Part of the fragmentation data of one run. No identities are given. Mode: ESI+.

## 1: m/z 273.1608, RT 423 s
271.152 999
117.997 303
219.211 254
238.881 254
170.924 228
225.967 223
228.921 223
172.863 192
207.140 187
242.128 187

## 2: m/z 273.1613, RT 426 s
273.165 999
271.148 112
248.986 65
128.828 62
190.992 62
197.044 60
173.205 55
212.093 54
221.919 54
227.934 54

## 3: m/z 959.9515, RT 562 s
699.725 999
850.859 961
860.595 961
840.862 941
158.964 807
702.745 807
887.724 807
890.115 807
849.669 749
235.144 711

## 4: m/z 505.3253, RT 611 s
505.332 999
264.973 62
454.251 62
491.961 61
407.787 60
442.986 60
272.922 55
378.926 54
494.446 54
115.032 52

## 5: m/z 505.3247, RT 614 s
503.324 999
156.943 768
266.830 753
184.072 723
416.308 707
418.826 707
283.020 692
221.154 676
290.927 661
419.889 645

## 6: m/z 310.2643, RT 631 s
287.943 999
222.966 852
280.891 803
243.287 786
294.677 786
180.896 770
193.061 770
142.096 753
209.121 753
289.912 737

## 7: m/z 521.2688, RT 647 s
355.181 999
189.084 983
356.187 317
190.088 144
357.182 70
480.978 58
150.197 54
476.205 54
251.073 50
217.892 50

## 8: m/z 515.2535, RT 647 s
363.202 999
237.100 534
201.077 431
219.089 352
345.197 346
327.182 267
489.313 180
183.068 173
364.208 162
220.089 155

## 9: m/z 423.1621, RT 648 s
189.085 999
355.180 483
378.165 331
360.162 306
383.175 305
423.167 298
257.075 290
384.172 158
258.082 147
190.089 131

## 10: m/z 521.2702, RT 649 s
189.084 999
355.182 639
356.185 205
190.089 133
207.106 73
214.058 48
90.051 47
234.733 47
354.801 46
498.594 46

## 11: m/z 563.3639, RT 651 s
563.371 999
201.029 110
540.095 110
267.100 108
152.814 99
417.166 99
319.062 91
448.374 89
327.199 83
381.208 83

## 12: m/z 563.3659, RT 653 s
331.848 999
230.093 954
279.818 833
560.658 757
560.592 727
239.046 712
197.139 696
343.184 696
472.010 696
495.695 696

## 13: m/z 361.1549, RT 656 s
111.075 999
358.823 969
230.024 907
329.850 861
206.896 784
231.090 769
251.000 754
143.049 722
201.080 707
319.233 692

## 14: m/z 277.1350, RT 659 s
219.936 999
195.909 763
213.920 572
254.040 561
160.968 550
254.164 539
88.936 494
245.153 494
112.947 483
185.921 483

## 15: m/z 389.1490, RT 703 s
103.957 999
307.978 999
365.262 912
320.115 894
331.008 877
221.136 859
387.244 859
47.005 824
141.002 789
291.243 771

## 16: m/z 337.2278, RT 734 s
337.232 999
335.211 142
124.964 92
318.984 83
204.985 75
307.926 75
211.954 70
290.835 70
217.076 67
222.070 65

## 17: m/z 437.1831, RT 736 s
421.363 999
421.702 522
209.985 477
246.802 459
303.126 459
243.107 450
404.814 423
363.134 414
247.127 405
313.885 405

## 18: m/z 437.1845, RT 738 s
421.357 999
212.166 546
434.755 518
377.003 500
406.959 490
198.890 471
219.199 453
272.097 453
431.433 433
383.304 424

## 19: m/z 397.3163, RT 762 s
397.319 999
375.138 99
307.870 98
183.130 94
395.267 94
141.023 92
395.180 92
380.318 90
211.109 85
394.270 82

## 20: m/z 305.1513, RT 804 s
281.912 999
158.831 793
202.884 739
206.927 711
245.899 698
175.149 684
263.906 684
114.003 616
303.207 616
236.128 602

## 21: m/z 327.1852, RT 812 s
243.884 999
79.080 985
259.132 777
187.226 749
141.960 694
174.192 666
186.211 652
220.858 652
281.018 610
309.171 610

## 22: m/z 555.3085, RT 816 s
289.152 999
290.155 183
307.162 111
233.091 85
291.158 55
228.228 42
309.164 40
254.818 36
371.224 36
273.136 34

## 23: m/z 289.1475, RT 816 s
233.091 999
177.028 240
234.094 106
251.100 75
178.032 55
158.120 30
120.963 28
168.130 28
225.031 28
238.170 28

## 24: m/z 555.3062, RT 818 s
289.153 999
290.155 149
307.163 118
177.027 48
555.310 33
233.089 31
548.821 23

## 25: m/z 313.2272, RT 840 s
313.231 999
271.165 106
167.142 58
311.185 58
243.896 49
252.931 49
121.996 45
311.246 45
257.145 44
227.279 43

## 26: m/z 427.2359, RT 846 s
325.178 999
425.203 587
226.946 456
131.090 448
416.052 441
357.979 411
314.188 375
226.131 360
149.021 352
205.008 352

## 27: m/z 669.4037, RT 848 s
427.250 999
556.053 728
460.085 656
259.955 628
394.323 614
435.211 614
571.712 614
415.771 585
536.768 585
613.906 585

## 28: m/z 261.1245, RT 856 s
261.128 999
159.091 111
256.794 83
257.732 79
253.893 76
199.833 68
233.167 66
169.018 62
259.111 62
258.900 59

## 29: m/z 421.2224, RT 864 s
146.979 999
321.143 958
326.841 598
371.714 567
120.989 525
117.067 494
299.073 474
173.090 464
275.899 453
324.327 453

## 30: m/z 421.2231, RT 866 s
419.261 999
270.143 792
418.255 752
397.812 700
317.265 636
287.994 571
404.822 571
331.758 558
123.047 532
332.273 532

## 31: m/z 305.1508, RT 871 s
305.155 999
263.908 91
131.080 78
158.966 70
149.022 68
295.240 68
303.228 68
162.903 60
190.879 60
289.228 58

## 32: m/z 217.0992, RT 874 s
164.119 999
213.266 999
176.971 978
203.083 958
158.961 937
190.129 916
119.940 853
109.103 833
208.086 791
198.205 770

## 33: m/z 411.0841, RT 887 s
409.231 999
199.950 393
399.457 338
272.958 324
231.954 317
365.026 303
345.237 296
372.145 296
157.799 290
312.948 283

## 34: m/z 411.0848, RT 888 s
409.233 999
307.151 526
296.055 500
189.041 394
400.178 394
297.829 385
313.882 377
95.082 342
224.163 342
223.916 315

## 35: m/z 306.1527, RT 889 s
263.207 999
281.909 879
83.988 844
242.865 809
149.022 724
219.075 724
303.898 724
245.896 706
265.123 689
303.052 672

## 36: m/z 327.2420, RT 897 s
79.080 999
325.161 806
202.899 789
170.063 774
218.972 774
292.075 774
151.145 741
219.983 725
151.075 661
325.224 661

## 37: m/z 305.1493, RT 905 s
137.054 999
263.153 888
219.877 809
217.898 761
177.083 745
88.876 681
147.127 681
149.022 681
161.135 681
225.180 666

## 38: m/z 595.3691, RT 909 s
129.980 999
253.869 950
455.966 917
530.236 819
593.824 819
437.324 802
469.247 802
592.419 802
478.384 753
563.357 737

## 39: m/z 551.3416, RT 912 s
512.444 999
497.691 778
195.118 739
409.473 739
537.978 713
493.291 701
539.521 701
528.482 649
536.990 635
549.460 635

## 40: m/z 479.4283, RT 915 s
461.424 999
462.428 880
421.361 814
422.362 581
477.421 418
321.332 347
225.144 309
131.092 298
477.286 282
413.806 277

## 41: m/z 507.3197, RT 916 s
165.167 999
268.765 964
417.731 929
416.906 911
200.953 859
156.071 842
361.211 806
393.169 789
244.883 771
505.703 771

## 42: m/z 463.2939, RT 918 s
463.298 999
441.906 93
450.044 80
111.930 77
305.855 68
377.911 68
255.066 67
431.776 67
256.798 65
184.893 59

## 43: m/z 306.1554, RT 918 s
306.158 999
149.030 796
245.157 357
110.112 349
302.733 317
240.004 301
209.118 292

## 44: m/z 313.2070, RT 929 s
313.211 999
270.281 84
233.132 79
311.197 74
311.299 67
295.238 66
168.197 62
223.032 62
164.868 61
207.082 61

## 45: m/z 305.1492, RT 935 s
149.019 999
251.085 463
202.856 342
298.684 342
206.078 322
225.153 308
303.202 308
82.053 288
267.985 288
287.099 288

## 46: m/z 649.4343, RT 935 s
649.444 999
388.717 96
362.925 79
375.855 76
232.800 73
239.086 73
578.303 71
133.968 69
242.927 69
472.342 66

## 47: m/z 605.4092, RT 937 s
469.721 999
352.839 841
387.252 824
470.839 771
362.824 718
337.146 683
603.527 683
398.786 666
330.831 631
166.015 613

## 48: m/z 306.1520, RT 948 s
149.023 999
302.986 606
304.297 516
89.996 483
230.888 472
236.762 472
245.176 427

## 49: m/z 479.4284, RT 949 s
479.434 999
461.430 377
462.434 298
477.374 154
321.336 134
421.347 123
477.312 119
442.300 107
225.150 97
178.168 92

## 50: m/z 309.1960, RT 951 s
221.146 999
164.204 816
199.910 780
307.221 670
211.833 658
239.977 658
244.995 658
117.044 646
184.880 646
204.880 633

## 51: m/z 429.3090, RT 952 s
226.947 999
427.309 617
347.427 513
133.984 495
401.752 478
423.913 434
363.947 408
427.243 408
288.149 400
183.047 373

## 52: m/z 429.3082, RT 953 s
226.950 999
134.064 420
355.407 412
312.300 396
372.148 396
329.959 381
317.279 373
426.215 365
193.096 349
99.082 341

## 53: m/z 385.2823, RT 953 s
111.115 999
161.079 835
139.011 819
315.856 819
338.337 819
283.271 786
383.313 786
174.131 770
259.968 753
284.223 721

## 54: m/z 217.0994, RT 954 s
217.103 999
209.017 74
129.069 59
215.084 59
59.046 48
160.852 43
189.956 40
207.016 40
126.946 39

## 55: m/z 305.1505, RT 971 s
305.155 999
202.978 66
172.190 64
148.936 61
62.897 59
303.131 55
149.016 53
203.852 53
217.898 53
147.112 49

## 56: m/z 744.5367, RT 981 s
603.531 999
604.534 667
605.533 190
111.112 118
265.248 109
308.291 109
741.504 106
441.224 94
709.929 94
298.966 90

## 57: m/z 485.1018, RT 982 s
482.293 999
210.118 963
270.045 910
105.993 856
301.875 856
482.792 839
483.312 839
197.984 821
147.062 803
158.971 803

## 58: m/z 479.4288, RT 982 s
461.430 999
462.432 500
125.108 436
321.331 415
225.140 394
225.165 305
99.064 289
149.130 279
454.930 279
422.350 268

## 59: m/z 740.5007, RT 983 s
603.536 999
604.541 358
109.100 192
308.291 169
226.953 160
265.248 145
323.246 118
524.649 112
135.115 107
110.955 105

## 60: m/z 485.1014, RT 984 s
464.433 999
482.287 921
269.160 843
470.303 843
256.217 812
417.755 812
435.519 812
342.314 796
482.795 796
410.282 734

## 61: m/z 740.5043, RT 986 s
603.532 999
604.529 303
309.299 175
149.132 165
308.290 146
247.236 144
164.010 128
339.290 125
334.715 104
740.509 104

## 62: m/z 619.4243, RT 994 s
617.580 999
239.095 793
452.445 764
542.632 764
339.107 720
352.240 720
352.816 705
242.943 690
415.293 676
140.072 661

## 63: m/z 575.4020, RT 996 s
575.409 999
234.934 73
424.023 65
273.136 58
226.952 57
158.967 56
470.312 56
239.890 53
323.855 52
163.028 51

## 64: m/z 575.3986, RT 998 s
306.897 999
276.962 731
373.787 707
226.939 634
558.135 634
477.414 609
378.934 573
441.289 573
263.130 561
536.944 561

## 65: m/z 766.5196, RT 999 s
164.010 999
120.965 530
603.542 474
604.528 417
625.519 369
605.539 291
320.875 239
626.523 239
135.114 222
764.536 217

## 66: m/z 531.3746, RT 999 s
292.937 999
402.850 981
443.330 944
463.247 944
510.927 926
380.967 908
481.388 872
529.360 854
200.102 817
409.086 799

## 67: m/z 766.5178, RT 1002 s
164.004 999
625.522 968
603.529 405
604.538 401
441.228 334
226.949 331
626.520 331
163.893 204
123.113 172
329.279 172

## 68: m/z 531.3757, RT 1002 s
531.384 999
134.108 55
529.809 51
377.088 45
470.657 45
219.210 44
232.129 44
459.002 42
529.333 40
225.144 38

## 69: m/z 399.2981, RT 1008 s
397.320 999
256.275 670
197.973 646
248.094 585
253.833 585
334.395 585
133.068 573
139.862 573
340.358 524
328.881 512

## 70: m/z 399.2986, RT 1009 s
397.288 999
397.326 361
103.024 311
330.729 294
267.992 283
331.225 283
231.811 266
379.313 255
308.859 239
319.307 233

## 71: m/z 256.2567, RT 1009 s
158.866 999
132.894 793
225.861 777
153.170 698
168.850 666
226.065 650
157.085 634
235.896 619
154.169 571
158.147 571

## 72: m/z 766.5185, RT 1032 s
164.008 999
120.965 677
603.530 641
625.512 624
604.540 480
265.257 263
441.237 260
121.101 246
413.357 214
526.324 204

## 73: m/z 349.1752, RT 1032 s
145.963 999
162.987 852
223.038 786
347.097 786
336.846 704
211.100 672
267.832 672
342.315 655
288.251 606
288.203 589

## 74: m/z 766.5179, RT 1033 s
164.009 999
603.535 792
120.965 747
625.514 463
626.532 398
265.248 390
441.233 337
604.538 295
226.948 256
244.166 245

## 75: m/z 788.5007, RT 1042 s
226.950 999
327.228 888
441.225 777
506.250 732
167.978 722
252.880 599
718.562 599
484.340 577
603.540 566
216.920 555

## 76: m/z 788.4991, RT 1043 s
167.976 999
441.237 992
328.227 418
168.976 404
422.242 397
786.499 354
739.447 340
185.989 333
119.089 319
784.613 312

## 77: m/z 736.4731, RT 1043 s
152.152 999
577.504 999
197.978 965
361.259 947
321.327 913
226.956 861
248.245 792
672.206 775
264.938 706
599.503 706

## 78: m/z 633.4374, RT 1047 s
365.694 999
149.018 926
362.920 908
177.135 890
233.094 871
588.804 871
539.977 835
227.089 817
630.407 799
226.958 781

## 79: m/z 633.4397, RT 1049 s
631.430 999
558.939 891
377.919 753
253.872 738
573.408 722
631.480 707
363.931 691
574.891 691
418.748 661
629.351 661

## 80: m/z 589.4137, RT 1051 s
587.406 999
280.173 898
571.602 847
252.873 830
361.236 830
479.049 796
552.510 796
137.992 745
469.694 728
586.411 728

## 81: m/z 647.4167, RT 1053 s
643.884 999
576.983 932
217.108 783
250.912 750
205.099 732
252.886 716
430.920 716
644.419 716
119.083 699
292.272 683

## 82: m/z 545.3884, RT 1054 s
213.844 999
175.096 981
374.298 908
420.436 853
454.827 853
161.054 835
488.268 817
508.539 799
327.083 745
397.871 727

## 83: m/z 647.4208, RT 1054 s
647.429 999
179.109 108
596.737 101
262.868 99
444.864 91
376.179 86
576.514 82
627.414 78
129.984 75
645.355 75

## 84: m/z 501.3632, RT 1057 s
499.366 999
226.952 605
490.174 586
313.190 568
439.148 513
362.940 504
407.014 504
320.847 476
328.271 449
197.972 440

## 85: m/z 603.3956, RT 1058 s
224.141 999
251.246 979
504.190 960
153.987 941
95.083 903
334.955 903
601.321 903
173.076 883
362.925 883
235.098 845

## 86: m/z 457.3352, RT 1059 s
291.082 999
188.103 835
99.080 753
329.137 753
447.126 753
325.195 721
375.141 721
435.086 704
248.044 639
455.293 622

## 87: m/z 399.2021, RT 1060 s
397.325 999
265.964 989
397.262 624
295.692 586
199.797 548
302.705 538
330.725 538
329.727 528
167.008 490
351.232 490

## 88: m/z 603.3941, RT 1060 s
603.403 999
396.233 98
173.079 96
226.960 96
601.385 91
557.358 83
453.758 81
293.018 78
357.410 78
600.380 76

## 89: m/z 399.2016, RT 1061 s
397.321 999
226.946 549
397.283 468
161.036 459
325.146 459
284.821 423
224.088 414
156.138 405
155.001 396
231.175 396

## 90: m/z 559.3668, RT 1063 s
476.005 999
518.998 980
331.171 922
502.677 922
229.945 903
492.827 807
538.435 750
537.821 730
555.191 730
473.971 711

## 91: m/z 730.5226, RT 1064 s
589.519 999
590.518 290
265.256 136
184.073 113
339.292 92
309.297 90
302.197 86
355.258 84
480.295 84
591.519 84

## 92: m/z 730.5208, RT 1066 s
589.515 999
590.522 412
591.533 224
184.074 195
265.254 160
412.434 128
727.475 105
201.130 100
481.316 96
726.502 95

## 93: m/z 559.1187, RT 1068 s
261.955 999
325.087 979
349.957 918
503.251 918
513.366 918
556.372 918
179.069 897
549.337 877
556.329 877
539.288 856

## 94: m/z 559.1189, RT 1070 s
511.186 999
490.703 876
188.983 800
354.893 738
557.473 738
495.091 692
225.042 676
300.751 676
285.035 646
282.872 630

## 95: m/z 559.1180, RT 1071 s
331.211 999
409.235 921
504.311 828
173.079 812
274.991 796
392.317 796
556.368 781
394.737 765
215.130 750
498.148 703

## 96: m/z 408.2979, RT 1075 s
250.177 999
221.173 802
266.171 497
236.163 214
251.175 207
362.303 139
307.161 124
222.178 123
206.152 102
179.125 99

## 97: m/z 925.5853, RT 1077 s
922.005 999
923.007 528
789.521 261
788.523 256
924.027 145
920.641 140
264.070 136
247.020 125
100.937 118
666.007 116

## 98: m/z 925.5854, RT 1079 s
922.011 999
923.016 266
790.998 84
304.981 76
789.530 76
677.973 71
774.492 69
923.106 67
493.277 66
788.501 64

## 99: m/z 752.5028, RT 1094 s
749.498 999
750.500 270
164.008 166
611.502 138
589.507 110
592.404 110
265.979 109
175.136 105
748.490 105
355.220 103

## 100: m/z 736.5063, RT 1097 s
736.501 999
591.521 454
129.823 446
310.200 416
732.746 371
322.230 348
577.522 348
438.072 340
449.380 340
321.723 333

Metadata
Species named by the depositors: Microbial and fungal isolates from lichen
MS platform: maXis
This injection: material: agar culture extract
Study: Lichen isolates
